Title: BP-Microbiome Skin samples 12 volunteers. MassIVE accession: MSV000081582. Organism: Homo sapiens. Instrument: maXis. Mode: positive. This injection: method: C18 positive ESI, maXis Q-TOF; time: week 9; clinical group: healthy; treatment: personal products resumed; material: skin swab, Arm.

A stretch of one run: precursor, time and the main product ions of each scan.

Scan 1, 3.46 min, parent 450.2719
<mzs>133.084 226.093 80.053 395.236 164.104 233.047 279.125 432.142 121.065 322.198 430.152 430.218 209.155 428.204 207.064 249.048 251.164 166.089 177.112 238.954 289.150 89.059 196.094 303.162 417.220 251.114 233.087 376.891</mzs>
<intensities>100 84 63 61 60 58 58 57 56 53 53 51 48 48 47 47 46 46 46 46 46 45 45 44 44 43 42 42</intensities>

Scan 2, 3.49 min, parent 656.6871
<mzs>645.886 305.162 641.614 656.690 579.325 284.810 652.844 205.044 132.105 129.052 645.380 562.694 155.107 253.100 495.241 654.338 114.102 137.066 653.868 553.612 274.142 376.976 137.138 403.231 613.317 602.339 251.076 283.165</mzs>
<intensities>100 64 62 61 61 60 59 58 57 56 56 54 54 54 53 53 52 52 52 50 49 49 48 48 48 47 47 47</intensities>

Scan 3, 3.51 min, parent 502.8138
<mzs>133.085 221.137 89.057 199.125 265.164 177.106 230.151 188.105 236.095 361.729 494.831 161.116 428.262 181.091 208.127 243.150 252.156 209.051 394.221 87.042 178.117 232.123 495.325 181.069 88.965 155.099 239.077 328.199</mzs>
<intensities>100 45 42 35 33 27 26 17 17 16 16 16 15 15 15 15 15 15 14 14 14 14 14 14 14 14 13 13</intensities>

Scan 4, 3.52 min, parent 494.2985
<mzs>177.112 199.124 221.142 133.085 124.083 384.809 155.100 89.060 283.171 486.494 468.666 422.207 95.047 102.064 131.072 265.179 397.250 188.096 305.145 492.273 279.165 288.144 359.140 241.100 243.139 139.847 146.883 191.000</mzs>
<intensities>100 84 83 70 34 31 30 30 30 29 27 27 26 26 26 26 26 25 25 25 24 24 24 24 24 23 23 22</intensities>

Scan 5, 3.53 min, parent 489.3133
<mzs>254.137 133.082 167.069 221.141 219.032 456.145 472.309 480.804 204.060 410.074 169.084 208.124 441.177 228.157 255.124 102.054 464.929 269.139 199.095 207.064 480.222 481.290 243.142 334.790 295.691 448.106 336.101 299.095</mzs>
<intensities>100 57 54 49 47 47 47 47 46 44 44 44 44 43 43 41 41 40 39 38 38 38 37 37 36 35 35 34</intensities>

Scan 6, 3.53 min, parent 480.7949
<mzs>265.153 239.148 132.110 157.118 227.095 243.145 250.119 472.806 210.067 267.157 332.162 443.187 312.197 419.190 447.811 199.125 211.131 350.982 411.077 133.085 273.083 309.183 438.280 479.273 453.322 137.061 450.115 114.055</mzs>
<intensities>100 99 92 90 88 86 86 86 85 82 81 81 76 74 74 72 72 72 72 71 71 71 71 71 69 68 68 67</intensities>

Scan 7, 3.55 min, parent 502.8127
<mzs>89.060 133.087 209.063 111.052 129.107 244.004 199.121 221.137 175.098 311.207 243.145 144.087 345.137 403.115 498.502 131.075 210.116 241.777 323.098 267.193 433.254 353.246 228.914 283.167 299.167 304.173 474.701 169.118</mzs>
<intensities>100 98 82 75 74 74 66 65 64 60 58 56 54 53 53 51 49 49 48 47 46 46 45 45 45 45 43 42</intensities>

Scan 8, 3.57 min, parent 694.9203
<mzs>685.911 133.086 459.284 677.385 177.121 688.885 353.227 651.856 691.983 187.108 151.100 686.408 89.058 221.135 677.889 688.411 269.139 412.150 327.191 470.652 625.358 183.032 688.369 131.070 240.132 517.096 349.033 461.241</mzs>
<intensities>100 83 70 63 59 59 57 51 50 49 46 46 45 44 43 43 43 42 41 41 41 41 41 40 40 40 39 39</intensities>

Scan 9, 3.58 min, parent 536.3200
<mzs>524.811 221.130 177.105 89.062 513.874 337.122 133.082 199.122 525.848 102.068 196.072 232.120 177.058 254.144 298.157 298.676 223.093 197.103 124.082 475.160 533.323 307.110 526.334 181.049 474.329 185.115 243.160 266.163</mzs>
<intensities>100 59 57 54 48 47 46 46 45 41 41 40 38 37 37 37 36 36 35 34 34 33 33 32 32 32 32 32</intensities>

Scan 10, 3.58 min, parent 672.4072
<mzs>181.049 182.056 343.136 354.225 151.083 188.096 91.053 233.038 666.389 175.092 301.116 465.272 148.058 233.069 260.076 189.101 211.123 337.100 595.227 456.217 530.824 663.907 235.067 437.206 641.347 664.386 191.074 199.060</mzs>
<intensities>100 48 46 37 36 29 29 27 27 27 26 26 26 25 25 25 24 24 24 23 23 23 22 22 22 22 22 22</intensities>

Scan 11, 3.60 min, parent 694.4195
<mzs>313.088 89.056 133.102 151.046 122.030 277.080 152.035 377.207 685.902 677.874 102.054 243.126 688.384 151.042 427.160 443.158 686.904 199.098 314.091 592.340 292.106 488.706 525.293 694.412 509.202 129.102 346.164 457.951</mzs>
<intensities>100 58 42 40 39 39 38 38 37 36 36 35 35 34 34 34 34 33 33 33 32 32 32 32 31 30 30 30</intensities>

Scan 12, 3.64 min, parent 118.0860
<mzs>118.084 98.957 101.058</mzs>
<intensities>100 16 9</intensities>

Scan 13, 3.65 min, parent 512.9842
<mzs>89.057 133.081 415.266 128.070 331.172 235.091 151.105 511.304 496.294 87.048 269.074 495.975 394.118 343.116 127.073 163.062 311.189 221.132 333.133 181.050 341.259 393.207 503.311 167.074 463.999 510.281 132.893 197.042</mzs>
<intensities>100 87 72 65 64 63 62 62 59 56 56 55 55 53 51 51 51 50 50 48 48 48 48 47 47 47 46 45</intensities>

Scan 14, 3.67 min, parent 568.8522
<mzs>221.052 133.085 287.186 389.197 243.148 567.236 184.068 566.374 221.132 269.117 560.336 139.075 418.189 372.044 524.987 417.212 561.333 385.164 223.120 275.084 212.094 264.066 411.113 89.057 412.208 549.219 87.040 321.100</mzs>
<intensities>100 88 68 67 61 61 59 58 56 56 55 54 52 50 50 50 50 49 48 48 46 45 45 44 44 44 44 44</intensities>

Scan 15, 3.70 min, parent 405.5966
<mzs>89.057 133.085 265.169 244.035 168.101 358.146 372.232 102.062 316.054 153.051 131.063 371.113 204.097 386.253 363.095 237.110 387.230 164.107 199.123 199.087 133.053 189.153 195.060 291.040 342.965 388.166 370.282 187.113</mzs>
<intensities>100 87 65 58 57 57 55 53 53 51 49 49 48 45 44 43 42 39 39 37 36 36 35 35 35 35 34 33</intensities>

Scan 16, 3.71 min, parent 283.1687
<mzs>107.048 246.101 147.080 105.043 133.083 127.111 223.253 265.253 262.105 199.070 135.078 195.021 229.131 233.108 190.124 189.127 253.121 265.062 223.134 209.085 236.196 242.256 99.044 121.101 133.062 159.113 265.188 249.189</mzs>
<intensities>100 25 22 20 20 19 19 19 18 17 17 16 16 16 15 15 15 15 15 14 14 14 13 12 11 11 11 10</intensities>

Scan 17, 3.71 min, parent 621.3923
<mzs>618.258 133.088 177.114 612.866 89.058 131.063 130.105 146.093 619.261 142.092 340.194 95.051 621.393 305.027 183.961 339.989 604.863 391.159 180.088 230.152 235.076 265.168 318.700 115.040 265.949 540.010 124.074 254.140</mzs>
<intensities>100 83 83 81 63 52 51 49 48 45 44 43 42 40 40 39 38 38 37 37 36 36 36 36 36 35 34 34</intensities>

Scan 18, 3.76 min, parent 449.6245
<mzs>177.114 196.083 168.101 166.089 164.104 180.115 199.123 419.157 133.083 232.183 413.212 394.205 134.979 225.075 268.957 425.256 140.068 102.064 149.088 293.684 368.216 431.270 89.066 252.195 257.128 412.158 238.152 111.079</mzs>
<intensities>100 39 39 37 35 35 35 35 33 32 32 31 30 30 30 30 29 29 29 29 29 29 26 25 24 24 22 22</intensities>

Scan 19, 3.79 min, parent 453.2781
<mzs>221.138 133.086 199.132 124.081 451.251 356.823 283.115 197.793 89.067 239.068 394.217 232.075 102.067 405.218 142.092 155.100 202.063 89.061 107.066 111.069 177.107 230.053 450.251 307.180 140.067 227.120 395.193 249.111</mzs>
<intensities>100 78 70 64 58 55 51 51 50 47 46 44 43 42 42 42 42 41 40 40 40 40 40 40 39 39 38 38</intensities>

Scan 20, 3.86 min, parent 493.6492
<mzs>199.126 124.081 475.256 177.112 451.212 243.120 89.066 190.119 101.054 490.285 125.095 179.063 491.261 393.179 458.211 133.083 294.079 308.167 295.154 381.132 141.075 178.112 245.136 284.105 489.959 162.078 309.200 363.133</mzs>
<intensities>100 60 59 49 49 46 45 45 44 43 42 42 42 40 40 37 37 37 35 35 34 34 34 34 34 34 34 34</intensities>

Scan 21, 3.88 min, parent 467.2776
<mzs>467.277 140.064 450.275 173.112 218.088 378.038 121.066 139.049 225.104 335.150 122.037 171.125 294.177 423.314 443.061 297.203 227.128 285.142 299.091 465.257 464.271 331.177 265.237 282.860 431.222 141.110 187.091 268.979</mzs>
<intensities>100 53 49 48 48 47 45 45 45 45 44 44 44 44 44 44 43 43 43 43 42 40 38 38 38 38 38 38</intensities>

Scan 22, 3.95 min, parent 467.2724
<mzs>467.269 336.188 139.131 139.054 464.277 139.112 350.900 363.072 255.127 301.044 448.228 453.157 377.682 449.264 113.072 227.986 89.062 185.115 214.108 146.050 465.287 465.349 465.252 240.107 259.086 429.273 189.024 249.199</mzs>
<intensities>100 43 40 36 36 35 35 35 32 32 32 32 30 30 30 30 29 29 28 28 28 28 27 27 26 26 26 25</intensities>

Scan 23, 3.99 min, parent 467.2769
<mzs>467.275 139.048 150.141 350.762 93.042 173.081 294.138 279.079 171.099 385.133 449.270 137.061 427.123 245.130 195.096 343.024 346.109 137.115 240.968 319.094 443.321 133.085 140.059 199.154 309.082 465.233 276.243 177.000</mzs>
<intensities>100 61 46 41 40 37 36 33 33 33 32 32 32 31 31 31 31 29 29 29 29 29 28 27 27 27 26 25</intensities>

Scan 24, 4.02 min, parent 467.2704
<mzs>80.055 448.851 277.070 231.112 420.241 447.248 221.129 245.158 412.215 371.048 248.117 127.037 127.093 166.084 135.005 227.118 435.234 256.151 322.834 261.074 140.064 407.189 407.230 291.165 465.199 465.272 207.121 465.239</mzs>
<intensities>100 69 64 63 62 62 60 56 56 52 51 50 50 50 48 48 48 47 47 45 44 44 44 42 40 40 39 39</intensities>

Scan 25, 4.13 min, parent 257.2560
<mzs>163.076 240.131 245.049 164.083 163.120 133.099 165.094 205.084 239.127 213.211 212.201 105.029 240.157 193.163 164.150 241.144</mzs>
<intensities>100 34 27 26 21 20 20 18 18 17 16 14 11 7 6 6</intensities>

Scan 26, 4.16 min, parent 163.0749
<mzs>163.072 105.036 116.070 106.036 98.976 102.969 101.871</mzs>
<intensities>100 53 36 32 28 28 26</intensities>

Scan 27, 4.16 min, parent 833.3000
<mzs>833.295 399.149 453.165 433.233 167.073 496.308 284.122 554.028 625.985 474.177 617.193 824.261 133.065 495.210 278.199 284.957 192.070 282.055 370.129 105.058 381.136 416.155 621.180 221.108 639.013 199.129 829.377 175.032</mzs>
<intensities>100 82 66 58 56 56 55 55 54 54 49 49 48 48 47 47 46 46 46 45 43 43 43 42 42 41 41 40</intensities>

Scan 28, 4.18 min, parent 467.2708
<mzs>467.264 465.262 139.110 416.228 262.080 307.257 449.289 397.234 421.244 197.081 418.722 97.065 240.952 421.142 150.092 241.113 313.142 419.821 447.254 243.129 449.225 376.999 378.169 398.233 349.174 227.122 282.162 163.115</mzs>
<intensities>100 83 56 56 55 55 55 53 49 48 47 46 46 45 43 43 43 43 43 42 41 41 41 39 38 37 37 35</intensities>

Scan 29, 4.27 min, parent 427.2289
<mzs>375.210 106.040 285.073 241.026 409.200 218.923 259.201 211.094 393.258 352.182 199.983 269.110 346.182 359.268 350.322 393.218 189.052 253.181 267.118 392.119 411.201 191.016 237.073 388.212 267.170 336.359 377.258 398.126</mzs>
<intensities>100 65 59 54 54 53 53 52 50 50 49 49 49 49 46 46 45 45 45 43 42 41 41 40 39 38 37 36</intensities>

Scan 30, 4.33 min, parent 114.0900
<mzs>114.090 95.703</mzs>
<intensities>100 27</intensities>

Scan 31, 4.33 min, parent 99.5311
<mzs>97.026 96.028 89.049</mzs>
<intensities>100 42 8</intensities>

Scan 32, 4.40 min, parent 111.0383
<mzs>90.526 98.509 88.026 74.972 97.526 99.624 99.531</mzs>
<intensities>100 100 64 52 50 44 37</intensities>

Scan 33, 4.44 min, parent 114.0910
<mzs>114.092 96.083</mzs>
<intensities>100 11</intensities>

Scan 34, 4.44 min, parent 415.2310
<mzs>415.233 125.094 211.132 207.104 225.147 240.135 151.115 177.124 163.110 340.136 363.215 343.234 317.201 232.787 380.198 413.258 356.208 283.152 107.087 189.123 234.120 260.172 347.182 236.175 295.155 395.284 189.104 263.114</mzs>
<intensities>100 89 54 53 48 47 46 45 44 41 41 40 39 38 36 36 36 35 34 34 34 34 34 31 31 30 29 27</intensities>

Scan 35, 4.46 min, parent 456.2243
<mzs>303.090 255.130 239.122 438.097 283.148 203.152 189.117 204.060 183.178 302.135 319.087 394.355 129.089 207.121 235.159 245.812 351.112 424.269 452.282 166.120 454.250 285.172 293.146 245.133 379.098 421.256 241.134 251.196</mzs>
<intensities>100 96 90 88 85 81 80 80 77 75 74 71 70 70 69 69 69 66 66 63 63 62 62 60 59 59 58 56</intensities>

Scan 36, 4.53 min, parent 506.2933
<mzs>309.193 245.138 243.166 229.203 259.092 164.033 223.128 82.930 227.126 469.255 217.062 289.140 445.685 133.087 124.079 159.101 285.205 467.216 476.283 205.118 209.114 195.113 219.026 345.236 276.223 296.200 454.235 504.199</mzs>
<intensities>100 97 65 59 58 58 58 56 54 54 53 52 52 50 49 49 49 48 48 47 47 44 43 42 42 42 42 41</intensities>

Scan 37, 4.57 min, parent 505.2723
<mzs>471.258 163.100 127.075 191.124 227.124 250.805 228.126 247.079 189.065 469.266 208.942 443.183 206.092 300.137 95.084 171.101 194.067 244.131 453.244 444.146 449.242 390.822 111.085 420.868 472.266 347.089 219.091 307.093</mzs>
<intensities>100 57 56 55 53 53 51 51 50 48 47 47 47 47 46 46 46 46 46 45 45 43 42 42 42 41 38 38</intensities>

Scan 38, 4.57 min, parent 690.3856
<mzs>133.092 546.947 145.043 341.101 209.077 278.093 327.119 95.053 146.086 441.276 177.113 221.131 226.913 325.116 352.115 488.196 225.143 351.272 85.023 341.703 347.174 227.161 262.160 571.333 540.250 223.913 641.130 647.316</mzs>
<intensities>100 59 58 54 52 52 52 51 51 50 49 48 48 45 44 44 42 42 41 41 41 40 39 39 38 37 37 37</intensities>

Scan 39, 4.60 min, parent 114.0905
<mzs>114.092 91.543</mzs>
<intensities>100 28</intensities>

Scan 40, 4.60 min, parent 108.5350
<mzs>98.513 99.511 87.003 96.005 97.512 92.002</mzs>
<intensities>100 53 43 37 33 29</intensities>

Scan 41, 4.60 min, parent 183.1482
<mzs>183.149 156.143 167.115 177.979 84.957 159.970</mzs>
<intensities>100 41 41 41 36 32</intensities>

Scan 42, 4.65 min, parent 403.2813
<mzs>226.213 279.235 227.219 226.257 225.203 227.254 274.188 367.114 278.179 289.140 349.211 373.130 246.183 270.246 303.159 247.110 213.100 325.206 277.212 343.204 277.086 349.241 364.145 321.207 264.202 267.199 271.198 201.084</mzs>
<intensities>100 25 24 23 23 22 22 22 20 20 20 20 20 20 20 19 19 19 18 18 18 18 18 17 17 17 17 16</intensities>

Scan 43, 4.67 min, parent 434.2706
<mzs>200.053 184.099 193.119 395.264 309.187 146.068 305.062 227.167 229.134 400.219 174.052 165.061 415.000 223.146 125.097 370.229 355.109 372.209 374.810 431.287 309.117 384.657 193.152 401.250 183.097 233.114 429.250 416.265</mzs>
<intensities>100 89 87 87 86 84 83 80 80 78 77 75 73 72 70 70 66 66 66 66 61 59 58 58 53 53 53 52</intensities>

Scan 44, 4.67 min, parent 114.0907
<mzs>114.092 78.713</mzs>
<intensities>100 2</intensities>

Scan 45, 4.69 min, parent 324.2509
<mzs>117.088 267.167 146.069 239.114 243.148 291.179 99.052 81.067 305.178 217.039 289.130 322.177 301.244 307.201 121.097 271.182 278.100 83.041 173.065 290.078 128.045</mzs>
<intensities>100 100 94 94 94 89 81 79 76 65 65 65 63 61 56 52 44 37 37 37 34</intensities>

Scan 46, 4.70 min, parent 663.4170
<mzs>343.204 344.206 102.072 146.096 346.161 374.110 344.250 446.202 575.370 322.109 141.051 579.191 221.141 480.989 560.132 661.316 354.256 164.107 347.182 355.109 636.248 361.215 401.166 165.096 480.270 597.786 663.419 579.306</mzs>
<intensities>100 47 14 14 12 11 11 11 11 11 11 11 10 10 10 10 9 9 9 9 9 9 9 9 9 9 9 9</intensities>

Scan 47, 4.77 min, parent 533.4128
<mzs>240.230 365.280 399.251 193.119 277.212 247.179 118.045 297.317 343.293 530.421 193.160 468.274 355.259 362.266 497.273 155.107 515.326 517.331 531.285 381.250 296.128 203.098 366.283 279.201 506.291 183.172 184.064 328.210</mzs>
<intensities>100 71 45 42 40 39 38 37 34 34 33 32 32 30 30 30 29 29 29 28 27 26 26 26 25 25 25 24</intensities>

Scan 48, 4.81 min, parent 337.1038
<mzs>337.108 318.182 335.221 151.095 154.103 309.176 167.108 277.149 159.103 180.083 294.049 237.089 165.066 226.123 109.027 304.028 321.196</mzs>
<intensities>100 47 47 45 42 42 41 41 40 40 39 38 35 34 31 30 29</intensities>

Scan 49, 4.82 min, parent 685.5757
<mzs>240.235 480.802 102.070 668.328 609.257 366.433 643.181 449.770 436.322 683.278 133.083 188.083 262.950 277.159 423.241 421.211 639.365 177.108 307.267 496.981 507.240 299.123 365.273 182.125 234.887 280.259 345.059 238.966</mzs>
<intensities>100 48 43 40 38 37 35 34 34 34 33 33 33 32 32 32 32 31 31 31 31 30 30 30 30 30 30 29</intensities>

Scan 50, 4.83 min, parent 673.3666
<mzs>145.050 163.058 118.096 342.229 107.089 177.106 195.146 353.231 670.863 483.220 610.229 237.156 253.140 197.165 369.235 127.057 127.032 325.116 205.086 562.341 614.233 659.323 133.084 323.116 567.065 389.216 326.121 186.128</mzs>
<intensities>100 78 51 49 47 45 45 45 45 44 44 43 43 42 41 40 40 39 37 37 37 37 36 36 36 35 35 33</intensities>

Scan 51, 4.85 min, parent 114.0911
<mzs>114.091 93.984</mzs>
<intensities>100 18</intensities>
